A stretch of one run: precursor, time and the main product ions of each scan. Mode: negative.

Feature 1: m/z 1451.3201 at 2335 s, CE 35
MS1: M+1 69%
519.1692 999
724.6382 512
681.2267 311
1125.3683 171
1394.9641 144
775.9562 136
477.3606 101
933.3774 83
1172.8170 82
1245.2993 77
1192.5635 70
1416.3010 48

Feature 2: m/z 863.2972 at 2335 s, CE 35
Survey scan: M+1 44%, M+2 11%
687.2035 999
325.1931 584
819.1315 443
827.3176 359
701.1349 340
507.3632 220
385.3650 209
757.0300 205
783.5355 187
383.3498 181
584.1740 181
844.3501 170
845.4174 160
731.0480 152
671.3196 143
677.2772 140
846.5358 130
745.2147 125
254.1112 115
769.5657 111
485.1025 106
431.1646 105
568.3792 105
504.2767 95
556.2786 95
832.6483 95
772.7363 92
802.6183 90
725.2315 86
475.0825 85
685.0792 67
283.0845 66
695.1203 66
498.0546 65
637.3329 65
589.1462 65

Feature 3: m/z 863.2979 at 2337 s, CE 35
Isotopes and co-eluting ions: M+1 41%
325.1582 999
844.1147 650
687.4119 601
819.3116 545
587.2291 517
844.8382 476
485.1593 447
773.4313 404
826.0660 350
407.3404 345
701.2911 341
327.1208 301
818.4208 266
419.2573 264
385.0910 257
827.6193 254
297.8369 229
659.3102 228
732.1478 219
462.3611 195
597.3095 190
729.3592 186
479.8522 178
388.8818 166
743.2091 157
728.4379 147
581.0843 147
630.2327 141
561.2877 137
845.4918 128
802.7087 127
742.3160 109
503.4315 108
675.3657 102
771.4305 98
782.9356 98

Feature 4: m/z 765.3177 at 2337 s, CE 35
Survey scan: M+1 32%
747.4548 999
561.1197 869
705.3165 863
602.4844 779
721.0905 726
605.5197 674
603.1392 655
681.4412 546
545.1820 525
306.9666 367
379.2254 357
601.2065 356
450.0991 329
721.8209 298
644.9603 292
446.7617 223
589.4548 209
722.7482 198
735.0877 168
585.1194 153
647.1430 142
451.2819 141
719.4154 141
679.0652 133
631.2712 129
352.3763 129
357.2961 129
515.1251 94
491.2274 94
632.1661 83

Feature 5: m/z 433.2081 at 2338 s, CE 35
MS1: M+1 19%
271.2634 999
415.2010 534
315.3238 422
397.4251 316
283.2201 254
404.9490 211
314.2127 192
160.9399 168
387.3595 150
373.3873 145
168.0354 125
282.0042 95
222.9723 81
285.2794 63
389.0753 63
333.1411 62
169.1191 57

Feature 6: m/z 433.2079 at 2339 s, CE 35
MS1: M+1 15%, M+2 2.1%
271.1752 999
415.2394 430
389.0522 128
151.1194 127
418.2164 107
167.0604 100
315.3558 100
173.1529 65
299.2302 65
269.8433 55
231.0488 52
163.1880 48
137.1061 47
391.4004 46
313.2250 38
151.8986 37
404.1325 35
160.8172 33
308.9509 30
268.1285 30
254.8242 25
300.9397 25
165.0956 25
235.2426 25

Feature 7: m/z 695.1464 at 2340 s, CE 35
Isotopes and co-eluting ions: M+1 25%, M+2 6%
677.2757 999
650.9565 937
663.0753 692
532.9329 644
519.3192 641
565.3552 592
676.4459 532
465.5066 314
373.0547 307
649.2305 302
345.1956 284
349.2058 275
650.2808 264
462.8043 263
616.4154 253
635.4711 235
477.4226 197
369.0226 186
514.3322 173
566.2859 157
378.4139 152
221.0874 147
511.5682 141
574.4015 118
645.4572 117
518.3066 112
495.1527 110
285.1774 107
497.3939 102
637.4466 102
510.4818 101
577.1260 96
557.0155 90
571.2612 90
579.3708 84
597.4556 84

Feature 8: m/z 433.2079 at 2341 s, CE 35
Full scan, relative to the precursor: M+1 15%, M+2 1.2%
271.2305 999
387.1690 432
415.2912 408
414.4283 141
397.4027 105
143.0502 91
389.2215 73
257.2719 71
160.8684 67
174.8694 61
207.1966 52
300.3527 51
253.1784 44
223.9511 27
313.3368 27
158.8422 25
315.0716 25
205.1722 23
237.1149 22
169.2084 21
173.1858 21

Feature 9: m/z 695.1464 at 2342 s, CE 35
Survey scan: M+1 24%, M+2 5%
651.1275 999
663.3358 563
676.3715 398
519.2177 297
575.2569 235
532.3211 156
649.9164 149
607.2958 131
677.5621 127
538.1895 121
609.2846 110
518.3282 104
645.3338 102
664.3634 91
514.9000 89
533.2756 78
647.9885 76
577.2260 75
493.4545 74
289.0135 73
647.2018 72
555.6487 65
551.2453 59
371.1631 56
634.6197 54
355.1224 54
531.5043 46
617.2334 45
399.7637 45
481.3628 41
526.0766 41
307.1367 39
633.3260 37
491.3985 37
515.5632 36
254.2362 34

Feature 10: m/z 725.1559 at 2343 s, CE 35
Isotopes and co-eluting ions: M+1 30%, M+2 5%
519.1030 999
681.1718 295
561.1378 103
602.9584 40
585.2161 35
477.1711 22

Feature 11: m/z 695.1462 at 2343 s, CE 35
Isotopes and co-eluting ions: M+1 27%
651.2698 999
663.3298 522
532.8743 232
650.5580 223
677.3625 187
676.2955 158
519.4468 131
616.1826 105
577.3664 93
515.4189 86
489.1295 85
619.1995 84
633.5264 83
575.2385 71
645.1769 70
465.3600 61
615.1511 60
659.5521 60
327.2029 56
535.6677 55
609.3315 54
434.3190 53
573.1903 52
475.5403 47
586.9952 40
562.3052 40
649.3044 38
323.3809 38
504.8967 36
348.4177 35
630.2357 34
608.2291 31
580.2109 30
579.2880 27
451.2864 26
667.3975 26

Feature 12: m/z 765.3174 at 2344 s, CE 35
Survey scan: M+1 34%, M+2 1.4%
325.1085 999
747.3292 802
721.2824 511
675.1435 466
719.1147 407
644.3054 300
679.2114 270
657.4713 219
439.1712 187
617.4188 186
603.2264 155
602.3928 133
561.1581 117
705.1024 110
463.3060 101
486.8807 97
674.1872 94
585.2701 92
589.3775 86
729.3159 81
465.3701 81
720.0034 79
453.1591 72
667.5905 71
665.7076 70
743.9474 69
272.2436 62
563.0323 61
627.2191 58
593.3684 56
515.4205 56
642.3838 53
417.2360 48
254.1295 47
683.3402 42
587.2261 42

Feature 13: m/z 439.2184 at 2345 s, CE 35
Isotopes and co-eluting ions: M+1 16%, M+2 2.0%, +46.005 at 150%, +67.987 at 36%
307.1795 999
161.0634 72
293.1219 21

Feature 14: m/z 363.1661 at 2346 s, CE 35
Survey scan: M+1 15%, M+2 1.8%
345.2088 999
183.1487 878
201.1628 604
317.2769 119
199.1332 54
112.8754 49
118.8923 42
243.1369 34
155.1601 33
139.0508 32
160.9439 25
109.0263 22

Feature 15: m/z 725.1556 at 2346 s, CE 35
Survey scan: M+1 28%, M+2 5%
519.1452 999
681.1572 178
561.1011 75
477.2112 31
603.1758 21

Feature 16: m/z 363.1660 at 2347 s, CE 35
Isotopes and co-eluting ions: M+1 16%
183.1549 999
345.1815 789
201.0851 571
317.1619 99
199.1933 71
112.9531 52
243.1331 41
118.9705 39
109.0590 39
179.0224 29

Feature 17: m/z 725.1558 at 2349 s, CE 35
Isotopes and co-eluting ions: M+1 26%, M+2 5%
520.1728 999
519.1127 291
681.9469 91
478.1400 75
604.0732 66
562.0206 63
477.1420 46
708.2833 35
635.2052 25
707.3321 22
637.2264 21
561.3174 21
664.1867 20
560.2893 20

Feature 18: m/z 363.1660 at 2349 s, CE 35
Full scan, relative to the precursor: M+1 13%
183.0829 999
345.2556 562
201.1739 508
317.2378 61
199.0067 46
242.9866 39
113.0021 36
109.0739 30
119.0257 24

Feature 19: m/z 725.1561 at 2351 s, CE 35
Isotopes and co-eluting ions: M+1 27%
520.2388 999
519.1497 294
561.8898 78
682.1741 78
707.3187 57
477.8339 39
549.3535 36
708.4095 34
635.2469 29

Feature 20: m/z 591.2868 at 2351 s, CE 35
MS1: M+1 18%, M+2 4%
547.3033 999
541.2910 762
573.2744 753
471.1896 621
499.1719 558
445.1365 429
477.4025 416
531.0854 366
425.1740 290
428.3205 262
548.2493 234
504.1796 225
441.3923 207
400.9734 193
555.3327 185
386.9683 185
443.1885 180
365.0064 180
470.1784 173
481.1547 156
413.3834 154
526.9221 149
446.0417 147
427.4024 137
501.5002 131
399.2686 122
377.2208 115
559.2122 115
285.2874 102
529.1350 102
257.0685 96
415.1884 90
447.4340 90
426.6892 83
531.8313 78
411.2412 77

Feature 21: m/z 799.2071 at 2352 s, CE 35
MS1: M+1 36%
299.0507 999
624.2192 798
300.1402 722
625.2510 468
623.1480 307
284.0393 158
301.0712 132
298.1483 115
283.0790 106
313.0409 104
341.2161 86
285.1556 80
314.1058 78
606.0989 71
240.1129 70
255.0567 68
256.1135 58
342.1528 57
732.1099 48
241.0729 44
343.1739 34
239.1401 33
315.1796 32
607.2878 31
674.2183 31
397.2166 30
485.2320 29
286.1125 25
295.0657 25
371.0162 24
486.1364 24
265.2316 23
372.1105 23
257.1812 22
383.1416 21
733.1148 21

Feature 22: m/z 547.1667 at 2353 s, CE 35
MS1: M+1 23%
503.3140 999
429.1443 720
529.1822 616
447.1868 274
489.1836 124

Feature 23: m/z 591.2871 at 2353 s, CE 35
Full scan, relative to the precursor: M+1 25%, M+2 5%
573.3170 999
547.4338 627
531.2700 491
471.2747 453
415.1880 436
429.2152 353
446.9507 343
473.3774 310
541.0953 310
488.4789 253
397.4689 231
571.4066 229
555.0797 198
445.3842 186
501.2314 186
431.7407 164
313.1673 143
476.3529 142
523.0905 142
317.0011 139
503.3597 136
519.0402 119
411.2775 111
459.0441 106
515.3054 89
511.1868 84
387.3282 84
513.0655 79
557.2056 79
354.2010 75
355.2198 71
462.4658 66
362.8669 62
385.1346 58
507.6533 48
545.2514 48

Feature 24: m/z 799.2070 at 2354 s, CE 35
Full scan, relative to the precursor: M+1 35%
299.0746 999
300.0831 756
624.1345 714
625.2000 655
301.1171 260
623.1579 257
284.1516 145
340.9962 119
285.1494 112
313.1129 102
283.2118 98
240.1251 87
314.0843 85
342.1376 84
255.0442 80
298.0790 79
607.3613 68
256.1487 65
606.2193 54
241.1044 49
239.0937 45
486.1519 41
257.1968 38
343.1656 33
485.2833 32
295.2317 31
353.0455 30
397.1552 29
286.1276 26
354.1479 23
315.0798 23
297.2221 23
281.1306 23
384.2576 22
733.1370 21
356.0192 21

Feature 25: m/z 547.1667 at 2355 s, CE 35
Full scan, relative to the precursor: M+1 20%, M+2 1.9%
503.2136 999
429.1516 671
529.2845 533
447.1968 234
489.2250 124

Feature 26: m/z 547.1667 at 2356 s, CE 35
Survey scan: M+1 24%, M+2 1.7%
503.1918 999
429.1393 684
529.2104 570
447.2033 252
489.1785 126

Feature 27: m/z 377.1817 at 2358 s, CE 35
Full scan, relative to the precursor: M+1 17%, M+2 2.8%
215.1005 999
359.1547 613
257.0826 244
329.3442 218
347.1544 205
331.1529 197
197.1326 177
315.2989 171
161.0784 157
317.2214 153
239.0439 132
277.2548 75
349.2640 62
178.8531 62
241.0680 62
229.2133 62
287.0647 59
289.3524 59
171.0914 55
193.0988 55
253.1924 55
297.3139 40
263.1437 35
349.9771 32
224.1329 32
172.9274 30
199.8718 27
243.1103 27

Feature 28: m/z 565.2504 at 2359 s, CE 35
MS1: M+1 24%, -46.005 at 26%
519.2675 999
547.3561 95
521.1992 65
403.2382 64
373.1484 51
389.1791 49
535.0932 31
477.2786 27
546.2606 21
174.9657 20

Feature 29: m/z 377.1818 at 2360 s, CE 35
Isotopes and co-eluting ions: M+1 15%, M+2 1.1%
359.3012 999
215.1833 877
331.2589 630
347.2017 192
290.2776 190
360.0351 144
341.0522 133
362.1731 124
213.1634 124
178.9796 117
257.3210 109
252.9844 93
317.2943 88
287.0463 67
333.3261 63
239.2583 56
311.0090 56
251.1743 46
161.9958 39
315.1685 28

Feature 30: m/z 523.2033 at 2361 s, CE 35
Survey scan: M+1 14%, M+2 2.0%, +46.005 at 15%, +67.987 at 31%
477.2773 999
505.3421 404
463.3299 356
481.3654 240
445.3372 155
343.3394 153
361.2402 132
504.3146 73
479.3599 63
271.1891 62
433.0580 51
487.2978 48
390.8135 48
402.9114 46
500.7509 44
333.3841 39
493.7046 37
301.2631 35
318.9971 33
419.1407 31
486.4708 31
347.1501 29
399.1343 29
315.0388 28
341.2759 27
490.9477 22
451.3470 21

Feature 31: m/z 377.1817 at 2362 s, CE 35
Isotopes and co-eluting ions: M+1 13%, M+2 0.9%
331.2350 999
215.1907 613
359.2920 496
333.0877 181
243.1205 180
269.0776 126
119.0509 115
197.2110 96
349.0226 86
277.1705 78
341.1750 77
178.8233 74
168.0722 73
193.2020 69
259.1340 53
199.0827 50
183.0426 46
112.9564 42
289.0102 38
347.3850 38
255.1585 34

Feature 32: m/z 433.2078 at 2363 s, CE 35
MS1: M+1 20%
387.1742 999
225.2447 104
415.2756 55
161.0060 50
271.3165 23

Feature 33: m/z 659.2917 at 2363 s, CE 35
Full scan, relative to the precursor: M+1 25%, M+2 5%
615.2903 999
641.3312 766
623.3357 473
585.2369 393
497.3185 368
447.2528 278
597.2783 257
640.6011 242
571.3284 222
483.1655 196
538.4869 193
627.6349 192
478.9264 184
569.3817 179
480.1862 177
562.9660 175
528.5279 154
445.4047 145
287.3358 145
436.9893 132
417.2526 129
482.4119 118
496.6960 105
554.1979 102
459.3102 102
553.1196 95
267.2704 92
613.2846 90
481.4705 86
303.1161 81
464.9600 80
398.1055 74
572.7272 69
409.3159 69
462.9052 69
579.2360 63

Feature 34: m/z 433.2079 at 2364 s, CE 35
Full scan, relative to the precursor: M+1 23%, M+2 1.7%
387.2415 999
415.2112 127
271.1665 95
160.9956 68
389.3026 53
314.8819 51
373.0377 51
339.2104 48
371.1696 46
253.3140 40
388.0466 39
418.2414 36
270.0153 30
343.2099 28
331.1584 24
227.2618 22
178.9852 22

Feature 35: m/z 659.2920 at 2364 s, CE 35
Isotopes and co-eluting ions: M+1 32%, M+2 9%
641.1591 999
615.2798 807
597.2274 506
571.3717 444
497.1365 341
572.5117 316
612.9970 314
585.2588 275
623.3493 217
614.6202 207
509.6102 184
517.2670 152
477.9509 145
429.1702 132
520.4158 131
482.8109 130
631.2767 127
443.2620 127
569.0814 126
425.0649 109
559.0181 107
624.3965 101
467.2986 99
431.1511 98
512.2176 97
253.1314 96
483.5284 95
479.1312 91
364.8813 90
401.0515 88
298.9256 82
459.0896 81
579.3212 80
527.4624 76
542.8754 72
461.0549 70

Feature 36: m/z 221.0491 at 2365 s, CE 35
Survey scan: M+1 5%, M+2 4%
120.9259 999

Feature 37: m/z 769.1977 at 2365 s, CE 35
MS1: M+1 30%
299.1726 999
623.2400 991
283.0529 196
284.0878 181
240.1366 122
255.0532 101
313.2104 86
298.2206 84
341.1754 82
239.0068 80
469.1533 74
701.1629 67
751.2476 60
605.2603 55
643.2822 49
597.1450 39
256.1584 36
709.0439 35
265.0073 34
367.2247 33
725.1783 31
327.1217 25
297.1327 25
593.2403 25
665.0128 22
750.5024 21
353.1367 21

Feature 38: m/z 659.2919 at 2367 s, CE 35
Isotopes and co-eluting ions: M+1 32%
641.2695 999
615.1932 674
585.2823 532
571.3032 387
597.2221 287
572.4522 274
417.2845 262
482.3398 229
483.5094 217
631.2022 176
614.0859 170
447.2353 158
479.3437 142
437.0097 142
335.3114 139
623.3047 125
467.2624 110
543.2839 108
429.2548 103
613.1028 103
563.1304 101
497.1372 98
321.1396 92
473.0193 90
515.2646 90
305.1509 90
605.0984 83
569.4636 75
353.0474 67
319.1757 63
649.7555 61
599.4005 58
553.5080 57
621.3863 56
579.4583 56
287.1202 55

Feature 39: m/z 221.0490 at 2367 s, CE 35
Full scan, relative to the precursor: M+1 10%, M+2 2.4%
120.9252 999

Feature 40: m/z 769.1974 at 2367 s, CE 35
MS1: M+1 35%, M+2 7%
299.0960 999
623.1719 965
284.0397 190
283.0792 141
254.9716 114
240.1406 110
298.2222 105
313.1841 94
239.0677 80
469.1016 77
341.1509 77
605.2191 60
256.1137 49
751.1127 45
701.2912 44
265.0392 43
405.0211 41
643.2403 39
709.1443 35
597.1006 34
367.1091 28
297.0612 27
226.9743 26
268.0987 26
725.2678 24
579.2417 22
647.0945 20
305.1524 20

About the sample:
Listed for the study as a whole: Petroselinum crispum, blank sample
Acquired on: LTQ-FT (Thermo Fisher Scientific)
Sample: organism: Petroselinum crispum; cultivar: Paramount; tissue: shoot; treatment: greenhouse grown
Title: LC-MS analysis of parsley
Accession: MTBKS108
